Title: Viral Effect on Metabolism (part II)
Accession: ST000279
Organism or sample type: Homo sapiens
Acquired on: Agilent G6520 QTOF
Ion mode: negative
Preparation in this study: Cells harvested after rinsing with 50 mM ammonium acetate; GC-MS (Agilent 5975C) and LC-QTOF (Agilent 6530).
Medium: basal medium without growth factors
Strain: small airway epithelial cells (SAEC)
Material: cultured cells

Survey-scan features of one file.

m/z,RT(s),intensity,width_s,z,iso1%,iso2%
285.264,357,7.7e2,26,-,-,-
289.072,357,7.5e2,9,-,-,-
186.974,359,1.1e3,33,-,-,-
530.965,359,1.0e3,56,-,-,-
210.925,359,1.0e3,27,-,-,-
334.146,359,9.9e2,21,-,-,-
985.002,359,9.3e2,8,-,-,-
365.109,359,9.3e2,31,-,-,-
345.092,360,8.9e2,7,-,-,-
339.202,361,8.6e2,19,-,-,-
212.073,361,8.6e2,20,-,-,-
165.023,361,8.1e2,14,-,-,-
110.975,362,1.4e3,11,-,-,-
581.367,364,8.4e2,117,-,-,-
908.052,365,1.0e3,273,-,-,-
192.903,365,8.2e2,166,-,-,-
261.122,365,8.1e2,25,-,-,-
447.275,366,8.7e2,10,-,-,-
347.013,367,9.2e2,24,-,-,-
261.059,368,1.6e3,15,-,-,-
210.921,368,1.3e3,31,-,-,-
236.174,369,7.9e2,25,-,-,-
416.267,369,7.7e2,52,-,-,-
155.947,371,1.0e3,115,-,-,-
327.014,371,1.0e3,10,-,-,-
244.985,371,1.0e3,44,-,-,-
116.997,371,9.8e2,76,-,-,-
334.142,371,9.6e2,72,-,-,-
271.015,371,9.6e2,11,-,-,-
307.013,372,1.1e3,26,-,-,-
294.985,373,7.4e2,11,-,-,-
235.183,374,1.6e3,12,-,-,-
291.103,374,1.1e3,17,-,-,-
286.047,374,7.7e2,24,-,-,-
265.027,375,1.3e3,59,-,-,-
345.088,375,1.1e3,21,-,-,-
257.237,375,8.1e2,24,-,-,-
325.184,376,1.5e3,93,-,-,-
289.073,376,9.6e2,35,-,-,-
234.999,376,9.6e2,73,-,-,-
293.178,376,8.6e2,25,-,-,-
311.169,377,1.5e3,71,-,-,-
194.906,377,1.5e3,34,-,-,-
344.982,377,1.1e3,32,-,-,-
882.997,377,9.8e2,100,-,-,-
311.171,378,1.3e3,11,-,-,-
248.054,378,1.3e3,14,-,-,-
351.094,378,1.1e3,97,-,-,-
94.981,378,9.8e2,50,-,-,-
156.952,379,9.3e2,8,-,-,-
265.147,380,1.5e3,83,-,-,-
174.957,380,1.2e3,53,-,-,-
341.024,380,7.8e2,13,-,-,-
196.999,380,7.5e2,5,-,-,-
269.046,381,1.1e3,11,-,-,-
347.009,381,9.5e2,9,-,-,-
297.153,381,8.0e2,28,-,-,-
271.010,382,1.0e3,6,-,-,-
354.854,383,8.3e2,19,-,-,-
414.253,384,9.0e2,45,-,-,-
137.025,385,1.4e3,16,-,-,-
257.048,385,1.0e3,15,-,-,-
258.921,386,1.2e3,132,-,-,-
134.973,386,1.0e3,123,-,-,-
198.957,386,8.1e2,15,-,-,-
279.231,388,7.5e2,48,-,-,-
372.107,389,1.1e3,20,-,-,-
366.055,389,1.1e3,17,-,-,-
339.198,389,9.4e2,17,-,-,-
448.263,389,8.6e2,76,-,-,-
366.051,390,8.7e2,18,-,-,-
447.274,391,8.0e2,22,-,-,-
257.045,392,1.3e3,44,-,-,-
343.081,392,8.4e2,9,-,-,-
210.918,393,1.0e3,17,-,-,-
447.269,393,9.9e2,77,-,-,-
271.012,394,1.1e3,10,-,-,-
432.263,394,8.0e2,86,-,-,-
433.288,397,1.0e3,16,-,-,-
114.926,397,8.3e2,104,-,-,-
132.996,398,1.0e3,140,-,-,-
419.237,398,9.1e2,27,-,-,-
941.001,398,9.0e2,39,-,-,-
255.378,398,7.6e2,34,-,-,-
293.177,398,7.6e2,21,-,-,-
984.993,399,1.0e3,102,-,-,-
265.028,400,1.3e3,25,-,-,-
234.048,400,1.3e3,111,-,-,-
165.024,400,9.1e2,21,-,-,-
305.026,400,8.8e2,25,-,-,-
287.102,401,9.6e2,15,-,-,-
210.922,402,1.1e3,10,-,-,-
248.052,403,1.2e3,11,-,-,-
125.007,403,1.1e3,14,-,-,-
291.100,404,1.1e3,28,-,-,-
944.939,404,9.1e2,248,-,-,-
194.935,405,1.5e3,17,-,-,-
263.043,406,1.5e3,6,-,-,-
112.985,406,1.2e3,79,-,-,-
212.072,406,9.5e2,42,-,-,-
176.927,406,8.2e2,52,-,-,-
307.010,407,1.1e3,10,-,-,-
386.819,407,8.3e2,12,-,-,-
257.237,407,8.0e2,23,-,-,-
205.159,407,8.0e2,55,-,-,-
344.986,408,1.2e3,20,-,-,-
233.000,409,1.6e3,6,-,-,-
416.267,409,8.2e2,10,-,-,-
327.013,411,9.7e2,35,-,-,-
315.250,411,8.2e2,21,-,-,-
265.027,412,1.3e3,35,-,-,-
347.010,412,8.9e2,52,-,-,-
339.200,412,8.1e2,16,-,-,-
286.913,413,8.9e2,24,-,-,-
250.034,413,7.5e2,12,-,-,-
234.997,414,8.9e2,13,-,-,-
217.006,414,8.0e2,12,-,-,-
307.015,415,9.6e2,18,-,-,-
315.255,415,7.8e2,7,-,-,-
345.087,416,1.1e3,33,-,-,-
580.963,416,9.9e2,114,-,-,-
233.153,417,8.3e2,39,-,-,-
386.817,417,8.0e2,46,-,-,-
254.140,418,7.8e2,41,-,-,-
205.053,419,1.6e3,151,-,-,-
293.176,419,8.2e2,15,-,-,-
365.107,420,8.4e2,36,-,-,-
1015.984,421,1.6e3,288,-,-,-
271.009,421,9.8e2,12,-,-,-
275.105,423,1.5e3,26,-,-,-
125.008,423,1.0e3,19,-,-,-
248.054,424,1.2e3,14,-,-,-
210.920,424,1.1e3,26,-,-,-
305.031,424,7.4e2,6,-,-,-
414.252,425,8.1e2,61,-,-,-
325.184,426,1.1e3,97,-,-,-
289.072,426,7.9e2,25,-,-,-
194.906,427,1.6e3,18,-,-,-
119.135,427,1.4e3,297,-,-,-
780.027,427,1.1e3,111,-,-,-
271.014,428,8.5e2,16,-,-,-
279.235,428,7.7e2,11,-,-,-
344.983,429,1.2e3,37,-,-,-
292.987,430,8.4e2,47,-,-,-
447.273,431,1.1e3,22,-,-,-
307.019,431,9.9e2,7,-,-,-
264.157,431,9.0e2,11,-,-,-
416.268,431,8.8e2,19,-,-,-
276.048,431,8.1e2,36,-,-,-
156.953,432,8.8e2,28,-,-,-
352.035,432,7.7e2,38,-,-,-
305.025,434,1.1e3,18,-,-,-
258.923,434,9.0e2,15,-,-,-
257.239,434,8.6e2,81,-,-,-
448.266,434,7.8e2,13,-,-,-
419.240,434,7.7e2,31,-,-,-
318.149,435,1.0e3,49,-,-,-
205.161,436,8.3e2,11,-,-,-
984.996,436,8.1e2,49,-,-,-
215.035,437,1.5e3,9,-,-,-
269.248,437,1.4e3,87,-,-,-
127.002,437,7.6e2,19,-,-,-
269.043,438,1.4e3,145,-,-,-
212.074,440,1.0e3,49,-,-,-
286.911,440,9.4e2,61,-,-,-
347.009,440,8.6e2,10,-,-,-
341.029,442,1.0e3,29,-,-,-
334.141,442,7.8e2,16,-,-,-
251.007,443,7.8e2,9,-,-,-
194.937,444,1.5e3,15,-,-,-
194.986,444,1.5e3,149,-,-,-
250.031,444,9.7e2,33,-,-,-
344.984,445,1.0e3,5,-,-,-
223.021,445,7.9e2,8,-,-,-
257.047,446,1.2e3,57,-,-,-
248.056,446,1.2e3,11,-,-,-
327.012,446,9.8e2,14,-,-,-
318.148,446,9.0e2,37,-,-,-
156.959,446,9.0e2,8,-,-,-
261.125,446,7.6e2,39,-,-,-
194.905,447,1.4e3,16,-,-,-
125.008,447,1.1e3,39,-,-,-
287.099,447,9.3e2,40,-,-,-
271.008,448,1.3e3,17,-,-,-
186.974,448,1.2e3,75,-,-,-
173.958,448,1.1e3,13,-,-,-
530.965,449,1.0e3,156,-,-,-
116.999,449,9.8e2,21,-,-,-
114.927,449,7.4e2,33,-,-,-
265.148,450,1.2e3,5,-,-,-
289.070,450,8.3e2,7,-,-,-
351.099,450,8.2e2,10,-,-,-
273.000,450,7.9e2,9,-,-,-
499.971,451,9.4e2,16,-,-,-
174.956,452,1.3e3,79,-,-,-
354.853,452,8.9e2,75,-,-,-
195.045,453,8.4e2,21,-,-,-
228.199,453,7.5e2,16,-,-,-
228.160,454,1.4e3,18,-,-,-
365.111,454,7.6e2,27,-,-,-
134.972,455,9.5e2,12,-,-,-
287.103,456,9.3e2,11,-,-,-
194.906,457,1.2e3,22,-,-,-
365.264,458,1.3e3,37,-,-,-
210.921,459,1.0e3,31,-,-,-
156.949,459,8.0e2,8,-,-,-
276.048,462,8.2e2,10,-,-,-
194.938,463,1.4e3,16,-,-,-
265.147,463,9.9e2,15,-,-,-
263.103,463,8.3e2,6,-,-,-
605.996,464,1.4e3,210,-,-,-
706.993,464,1.0e3,268,-,-,-
205.159,464,7.7e2,39,-,-,-
176.928,465,9.3e2,22,-,-,-
352.033,465,7.9e2,8,-,-,-
447.271,466,1.2e3,77,-,-,-
305.028,466,8.0e2,19,-,-,-
316.063,466,7.7e2,36,-,-,-
271.008,467,1.1e3,15,-,-,-
386.817,467,9.3e2,72,-,-,-
345.089,468,1.2e3,58,-,-,-
217.004,468,9.6e2,48,-,-,-
116.997,468,8.0e2,11,-,-,-
244.985,469,8.4e2,14,-,-,-
285.266,469,8.0e2,40,-,-,-
286.046,469,7.7e2,54,-,-,-
248.050,470,1.1e3,8,-,-,-
119.975,470,8.3e2,17,-,-,-
294.983,471,9.2e2,8,-,-,-
344.986,472,1.2e3,12,-,-,-
174.061,472,1.1e3,8,-,-,-
365.267,473,1.1e3,10,-,-,-
416.268,473,9.9e2,60,-,-,-
480.968,474,1.4e3,128,-,-,-
265.027,474,1.1e3,35,-,-,-
289.074,474,1.1e3,42,-,-,-
352.855,475,1.1e3,153,-,-,-
347.015,475,8.0e2,7,-,-,-
344.981,476,1.4e3,36,-,-,-
269.046,476,1.2e3,17,-,-,-
263.098,476,8.0e2,6,-,-,-
327.014,477,1.3e3,51,-,-,-
339.199,477,7.5e2,25,-,-,-
220.065,478,1.2e3,223,-,-,-
354.853,479,9.7e2,87,-,-,-
265.147,480,1.3e3,19,-,-,-
419.239,480,8.5e2,24,-,-,-
580.958,480,8.0e2,18,-,-,-
291.102,481,1.1e3,41,-,-,-
365.108,481,9.4e2,20,-,-,-
344.989,482,1.0e3,8,-,-,-
287.101,482,9.2e2,19,-,-,-
214.145,482,8.9e2,14,-,-,-
448.263,483,9.0e2,59,-,-,-
135.971,485,1.4e3,214,-,-,-
276.048,487,1.1e3,39,-,-,-
204.913,488,1.6e3,76,-,-,-
265.026,489,1.0e3,10,-,-,-
156.953,489,9.1e2,18,-,-,-
316.062,489,7.5e2,36,-,-,-
261.058,490,1.7e3,66,-,-,-
365.268,490,1.3e3,9,-,-,-
694.950,490,1.3e3,13,-,-,-
257.044,490,1.0e3,17,-,-,-
194.985,490,1.0e3,28,-,-,-
432.264,490,7.9e2,27,-,-,-
250.037,491,7.4e2,6,-,-,-
307.014,492,1.0e3,11,-,-,-
334.144,492,1.0e3,66,-,-,-
117.001,492,8.5e2,8,-,-,-
291.101,494,1.2e3,21,-,-,-
183.009,494,1.0e3,7,-,-,-
194.935,496,1.5e3,12,-,-,-
210.923,496,1.0e3,18,-,-,-
580.963,496,8.5e2,64,-,-,-
419.238,496,7.6e2,7,-,-,-
248.053,498,1.4e3,18,-,-,-
117.000,498,9.3e2,9,-,-,-
352.035,501,9.3e2,22,-,-,-
372.107,502,9.8e2,12,-,-,-
419.241,502,8.0e2,11,-,-,-
351.095,503,9.7e2,47,-,-,-
287.096,503,8.2e2,6,-,-,-
312.986,504,1.0e3,20,-,-,-
334.144,504,7.8e2,48,-,-,-
269.247,505,1.2e3,32,-,-,-
307.009,505,9.9e2,20,-,-,-
192.903,505,8.4e2,23,-,-,-
311.166,505,8.0e2,7,-,-,-
271.009,506,1.1e3,6,-,-,-
365.108,506,7.9e2,25,-,-,-
339.198,506,7.5e2,17,-,-,-
344.985,507,1.4e3,26,-,-,-
305.025,507,7.8e2,16,-,-,-
183.018,508,1.1e3,13,-,-,-
244.985,508,1.1e3,52,-,-,-
210.920,508,1.1e3,17,-,-,-
432.259,508,8.6e2,21,-,-,-
250.030,508,8.3e2,9,-,-,-
275.106,509,1.5e3,57,-,-,-
388.814,510,1.2e3,60,-,-,-
116.996,510,8.8e2,10,-,-,-
407.277,510,8.5e2,53,1,38,-
881.023,511,1.4e3,667,-,-,-
112.986,511,9.6e2,46,-,-,-
234.999,511,9.5e2,52,-,-,-
289.075,511,7.6e2,14,-,-,-
194.933,513,1.4e3,10,-,-,-
352.858,515,7.5e2,10,-,-,-
414.252,516,1.0e3,78,-,-,-
287.101,516,7.6e2,9,-,-,-
194.984,517,1.3e3,23,-,-,-
183.013,517,9.8e2,9,-,-,-
210.926,518,1.3e3,18,-,-,-
341.028,518,1.2e3,80,-,-,-
365.264,519,1.3e3,66,-,-,-
265.029,519,1.3e3,14,-,-,-
291.100,519,8.8e2,19,-,-,-
305.026,519,8.1e2,22,-,-,-
258.920,520,1.1e3,27,-,-,-
250.036,520,1.1e3,15,-,-,-
316.064,520,8.8e2,15,-,-,-
276.050,521,1.3e3,20,-,-,-
286.912,522,1.0e3,20,-,-,-
325.187,522,8.4e2,14,-,-,-
290.997,522,7.6e2,4,-,-,-
345.089,524,1.6e3,162,-,-,-
347.083,524,8.4e2,13,-,-,-
423.095,525,8.7e2,37,-,-,-
244.988,527,8.9e2,19,-,-,-
432.260,528,8.9e2,18,-,-,-
165.023,528,8.4e2,9,-,-,-
433.292,529,1.6e3,109,-,-,-
307.009,529,1.3e3,14,-,-,-
139.999,529,9.0e2,13,-,-,-
145.060,530,1.2e3,22,-,-,-
347.092,531,9.0e2,9,-,-,-
250.036,531,7.7e2,11,-,-,-
253.071,532,1.6e3,9,-,-,-
234.048,532,1.2e3,86,-,-,-
156.949,532,1.0e3,10,-,-,-
257.047,533,1.4e3,51,-,-,-
530.960,533,7.6e2,15,-,-,-
908.053,534,9.8e2,89,-,-,-
461.291,535,8.1e2,10,-,-,-
210.920,537,1.2e3,27,-,-,-
183.008,537,1.2e3,82,-,-,-
352.035,537,9.1e2,10,-,-,-
448.265,538,9.4e2,31,-,-,-
351.093,541,9.9e2,49,-,-,-
291.103,541,9.6e2,11,-,-,-
263.042,542,1.2e3,10,-,-,-
262.073,542,1.1e3,46,-,-,-
325.183,542,9.1e2,19,-,-,-
730.954,542,7.7e2,32,-,-,-
269.043,543,1.2e3,54,-,-,-
271.007,543,1.1e3,27,-,-,-
347.084,545,8.9e2,35,-,-,-
347.010,546,8.4e2,44,-,-,-
275.105,548,1.5e3,141,-,-,-
461.287,548,8.4e2,22,-,-,-
165.021,549,1.1e3,139,-,-,-
194.986,550,1.2e3,49,-,-,-
694.955,550,1.2e3,53,-,-,-
207.200,550,1.1e3,86,-,-,-
316.064,550,9.2e2,11,-,-,-
327.019,551,1.1e3,15,-,-,-
341.026,551,9.5e2,44,-,-,-
419.233,551,7.9e2,9,-,-,-
155.946,552,1.2e3,53,-,-,-
344.982,552,1.1e3,30,-,-,-
234.051,552,9.7e2,6,-,-,-
265.030,552,8.2e2,11,-,-,-
352.038,553,1.0e3,24,-,-,-
254.139,553,7.9e2,48,-,-,-
386.818,553,7.7e2,32,-,-,-
263.040,554,1.5e3,12,-,-,-
250.033,555,8.4e2,18,-,-,-
291.102,556,1.0e3,29,-,-,-
301.069,556,7.7e2,25,-,-,-
212.073,556,7.6e2,52,-,-,-
210.916,557,1.3e3,7,-,-,-
344.987,557,1.3e3,12,-,-,-
137.033,558,1.1e3,17,-,-,-
192.069,559,1.2e3,100,-,-,-
258.924,559,9.7e2,12,-,-,-
388.131,559,8.4e2,11,-,-,-
334.145,559,8.2e2,12,-,-,-
448.269,560,8.0e2,9,-,-,-
372.112,560,7.7e2,10,-,-,-
208.935,561,1.0e3,35,-,-,-
269.045,562,9.9e2,4,-,-,-
112.985,562,8.1e2,19,-,-,-
210.919,563,8.8e2,21,-,-,-
138.021,563,7.5e2,6,-,-,-
235.000,564,8.6e2,28,-,-,-
449.284,564,7.6e2,35,-,-,-
173.957,565,1.4e3,187,-,-,-
250.036,565,8.2e2,6,-,-,-
173.955,566,1.0e3,8,-,-,-
